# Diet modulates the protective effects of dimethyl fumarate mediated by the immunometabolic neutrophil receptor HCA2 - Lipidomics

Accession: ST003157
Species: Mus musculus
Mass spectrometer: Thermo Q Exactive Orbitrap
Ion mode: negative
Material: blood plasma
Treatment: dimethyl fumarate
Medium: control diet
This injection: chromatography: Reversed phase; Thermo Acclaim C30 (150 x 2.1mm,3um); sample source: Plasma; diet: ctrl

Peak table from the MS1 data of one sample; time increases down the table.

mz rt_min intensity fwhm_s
1537.5523 15.59 9.9e4 22
1347.6070 15.59 8.3e4 32
1391.5490 15.59 7.7e4 24
1673.5290 15.59 6.2e4 12
908.6783 15.59 5.6e4 13
1459.5352 15.59 5.2e4 16
895.6658 15.59 4.6e4 32
1351.5862 15.59 3.9e4 20
1123.6127 15.59 3.9e4 17
344.9988 15.59 3.8e4 78
944.6774 15.61 7.8e4 12
1187.7538 15.61 6.4e4 14
469.7823 15.61 6.4e4 14
676.3988 15.61 5.9e4 20
850.5633 15.61 4.7e4 135
1619.5570 15.61 4.1e4 28
1183.7215 15.61 3.7e4 10
1213.6453 15.61 3.5e4 39
1551.5708 15.63 4.9e4 36
892.4574 15.63 4.0e4 33
1564.9108 15.66 1.6e5 12
792.5939 15.66 1.3e5 10
1383.8748 15.66 1.1e5 11
1632.8959 15.66 6.6e4 12
640.5920 15.66 5.7e4 8
1451.8645 15.66 5.3e4 10
1700.8850 15.66 4.6e4 10
864.6159 15.69 2.2e5 13
932.6052 15.69 5.3e4 9
700.6050 15.72 2.7e5 15
811.6719 15.72 1.7e5 17
627.5620 15.72 4.5e4 8
842.6321 15.72 3.9e4 18
703.6070 15.72 3.9e4 15
754.6604 15.72 3.8e4 15
886.6579 15.75 4.2e5 19
833.6791 15.75 4.1e5 15
939.6835 15.75 4.0e5 15
1007.6714 15.75 2.4e5 15
637.5918 15.75 1.8e5 11
1075.6586 15.75 1.8e5 21
752.5634 15.75 1.6e5 10
727.6242 15.75 1.5e5 15
1143.6457 15.75 1.5e5 30
1211.6335 15.75 1.2e5 30
1279.6188 15.75 1.0e5 28
970.7319 15.75 8.6e4 11
954.6463 15.75 8.5e4 17
1415.5953 15.75 8.2e4 30
726.5485 15.75 8.1e4 10
1039.7265 15.75 6.4e4 10
591.5863 15.75 6.2e4 11
654.5830 15.75 6.0e4 10
990.7503 15.75 5.1e4 10
944.7202 15.75 4.3e4 10
605.8898 15.75 4.2e4 34
1090.6222 15.75 4.0e4 13
589.9029 15.75 3.6e4 33
854.6773 15.79 4.7e5 12
782.6106 15.79 2.9e5 14
678.6079 15.79 2.6e5 12
808.6709 15.79 2.4e5 12
632.6017 15.79 1.9e5 10
1036.7570 15.79 1.2e5 12
901.6662 15.79 1.2e5 15
695.5981 15.79 8.5e4 10
668.5787 15.79 8.0e4 12
773.6560 15.79 6.8e4 15
922.6594 15.79 6.6e4 12
744.5950 15.79 6.4e4 14
850.5991 15.79 6.1e4 12
1104.7435 15.79 5.3e4 12
692.6232 15.79 5.1e4 10
1037.6414 15.79 4.9e4 12
874.8671 15.79 4.1e4 21
885.7132 15.79 4.1e4 12
1022.6334 15.79 3.9e4 17
918.5896 15.79 3.9e4 12
1105.6263 15.79 3.5e4 12
812.6668 15.82 3.4e5 14
892.6461 15.82 9.2e4 20
809.6279 15.82 5.3e4 12
537.9018 15.82 4.0e4 21
928.8389 15.82 3.9e4 36
856.6268 15.85 2.5e5 12
924.6147 15.85 6.1e4 12
565.1272 15.85 4.1e4 36
674.5879 15.88 3.4e5 11
816.6159 15.88 3.2e5 15
701.6082 15.88 2.8e5 13
884.6035 15.88 6.1e4 10
1010.5757 15.88 4.8e4 6
884.6752 15.88 3.5e4 12
806.6103 15.92 5.1e5 11
946.6930 15.92 1.8e5 17
918.6639 15.92 1.2e5 17
874.5988 15.92 1.2e5 11
882.6634 15.92 7.2e4 22
790.6001 15.92 7.0e4 23
728.6427 15.92 5.7e4 10
942.5841 15.92 5.1e4 8
890.6958 15.96 5.9e5 12
877.7030 15.96 5.2e5 12
842.6749 15.96 2.6e5 10
958.6852 15.96 1.7e5 12
796.6681 15.96 1.6e5 10
991.6084 15.96 1.4e5 12
880.6667 15.96 1.2e5 12
945.6885 15.96 1.1e5 14
840.6145 15.96 8.8e4 11
686.4250 15.96 8.0e4 12
784.6689 15.96 7.6e4 10
607.5874 15.96 7.5e4 10
1026.6745 15.96 7.4e4 15
1195.5693 15.96 7.4e4 16
2204.2564 15.96 5.6e4 12
786.6002 15.96 5.5e4 14
1383.5529 15.96 5.4e4 17
932.7936 15.96 5.3e4 12
1013.6773 15.96 5.3e4 15
669.5807 15.96 4.7e4 22
1864.3254 15.96 4.7e4 12
714.4581 15.96 4.0e4 12
1297.6276 15.96 4.0e4 16
1260.5606 15.96 3.8e4 16
938.6897 15.96 3.6e4 21
1646.3527 16.01 3.8e5 11
1714.3393 16.01 3.5e5 11
835.6494 16.01 3.3e5 26
1782.3259 16.01 3.1e5 11
1131.6424 16.01 2.9e5 16
1850.3120 16.01 2.8e5 11
903.6371 16.01 2.6e5 16
971.6239 16.01 2.5e5 16
868.6900 16.01 2.5e5 12
1918.2987 16.01 2.4e5 11
1199.6312 16.01 2.4e5 18
1986.2845 16.01 2.4e5 12
652.5897 16.01 2.3e5 13
1175.5857 16.01 2.2e5 18
2054.2732 16.01 2.1e5 11
794.6075 16.01 2.1e5 13
1335.6050 16.01 2.0e5 18
896.6766 16.01 1.9e5 21
928.6831 16.01 1.8e5 16
862.6676 16.01 1.8e5 18
1243.5732 16.01 1.6e5 18
1311.5598 16.01 1.5e5 18
2122.2604 16.01 1.5e5 12
998.6427 16.01 1.4e5 18
930.6548 16.01 1.4e5 16
1270.5886 16.01 1.3e5 18
606.5838 16.01 1.1e5 12
830.6723 16.01 1.1e5 11
796.6248 16.01 9.6e4 9
1338.5769 16.01 8.9e4 21
822.6868 16.01 8.9e4 9
889.7065 16.01 8.4e4 14
1247.5800 16.01 8.1e4 13
1059.5962 16.01 7.9e4 11
2258.2340 16.01 7.9e4 11
861.6977 16.01 7.8e4 13
1515.5225 16.01 7.6e4 21
1111.6076 16.01 6.9e4 16
1043.6246 16.01 6.7e4 14
1229.6380 16.01 6.5e4 16
1127.5847 16.01 6.5e4 12
2068.2929 16.01 6.4e4 11
1093.8550 16.01 6.3e4 11
853.6417 16.01 5.9e4 12
2112.2284 16.01 5.8e4 11
1179.5992 16.01 5.8e4 14
1977.2594 16.01 5.3e4 17
2071.2623 16.01 5.2e4 9
1908.2689 16.01 5.2e4 9
1263.5572 16.01 5.2e4 11
2003.2792 16.01 5.0e4 9
1553.5793 16.01 4.8e4 21
1417.6038 16.01 4.8e4 21
1542.5389 16.01 4.7e4 28
1352.5921 16.01 4.5e4 12
997.6282 16.01 4.4e4 22
1281.6346 16.01 4.2e4 20
1192.5772 16.01 3.9e4 12
1229.8312 16.01 3.6e4 14
1065.6164 16.01 3.5e4 20
1321.5891 16.05 6.4e5 19
830.6105 16.05 4.9e5 8
1389.5765 16.05 4.5e5 19
1457.5644 16.05 3.3e5 19
1039.6121 16.05 2.7e5 18
1063.6550 16.05 2.5e5 16
1107.5994 16.05 2.4e5 18
1267.6175 16.05 2.3e5 16
866.6302 16.05 2.3e5 12
995.6670 16.05 2.2e5 18
1403.5928 16.05 1.9e5 18
1134.6150 16.05 1.5e5 16
1066.6268 16.05 1.5e5 18
1202.6012 16.05 1.4e5 18
